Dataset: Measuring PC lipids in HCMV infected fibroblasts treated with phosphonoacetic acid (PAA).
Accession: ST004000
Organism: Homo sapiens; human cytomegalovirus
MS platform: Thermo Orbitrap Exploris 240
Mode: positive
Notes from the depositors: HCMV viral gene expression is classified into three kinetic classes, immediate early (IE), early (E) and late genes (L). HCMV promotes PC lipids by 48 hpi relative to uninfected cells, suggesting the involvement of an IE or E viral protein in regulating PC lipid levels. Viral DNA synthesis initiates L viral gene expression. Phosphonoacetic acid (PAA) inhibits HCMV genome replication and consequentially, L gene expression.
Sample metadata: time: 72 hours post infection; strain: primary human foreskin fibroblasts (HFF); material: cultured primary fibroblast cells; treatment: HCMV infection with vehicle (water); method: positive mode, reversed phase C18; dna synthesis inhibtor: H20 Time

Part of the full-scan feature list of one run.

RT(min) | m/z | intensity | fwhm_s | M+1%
18.86 | 908.259 | 8.5e4 | 32 | -
18.86 | 363.944 | 7.1e4 | 15 | -
18.87 | 279.093 | 2.2e5 | 5 | -
18.87 | 820.522 | 1.5e5 | 29 | -
18.87 | 707.491 | 8.5e4 | 16 | -
18.87 | 780.568 | 8.5e4 | 11 | -
18.87 | 862.647 | 8.0e4 | 26 | -
18.89 | 738.550 | 8.5e4 | 8 | -
18.91 | 835.240 | 9.1e4 | 8 | -
18.92 | 574.446 | 8.2e4 | 40 | -
18.92 | 443.220 | 6.9e4 | 6 | -
18.94 | 318.244 | 1.3e5 | 44 | -
18.94 | 561.159 | 7.2e4 | 15 | -
18.95 | 221.117 | 8.8e4 | 23 | -
18.97 | 872.651 | 1.2e5 | 15 | -
18.97 | 815.585 | 1.0e5 | 15 | -
18.97 | 591.436 | 7.1e4 | 12 | -
19.00 | 447.347 | 1.2e5 | 43 | -
19.00 | 431.237 | 7.6e4 | 11 | -
19.02 | 304.229 | 8.8e4 | 21 | -
19.03 | 317.241 | 5.4e5 | 473 | -
19.03 | 562.446 | 1.2e5 | 14 | -
19.07 | 467.383 | 9.5e4 | 34 | -
19.07 | 547.418 | 8.4e4 | 106 | -
19.10 | 658.510 | 7.5e4 | 16 | -
19.11 | 544.436 | 1.8e5 | 35 | 47
19.11 | 804.605 | 6.9e4 | 11 | -
19.13 | 540.447 | 7.8e4 | 18 | -
19.15 | 694.719 | 1.2e5 | 14 | -
19.15 | 531.852 | 6.9e4 | 11 | -
19.18 | 220.206 | 7.6e4 | 30 | -
19.23 | 872.651 | 7.9e4 | 8 | -
19.24 | 372.319 | 1.4e5 | 62 | -
19.24 | 363.944 | 9.7e4 | 13 | -
19.24 | 680.703 | 7.2e4 | 29 | -
19.31 | 262.050 | 9.4e4 | 12 | -
19.31 | 223.180 | 8.1e4 | 6 | -
19.32 | 575.175 | 7.5e4 | 28 | -
19.36 | 578.441 | 7.8e4 | 10 | -
19.36 | 533.403 | 7.4e4 | 64 | -
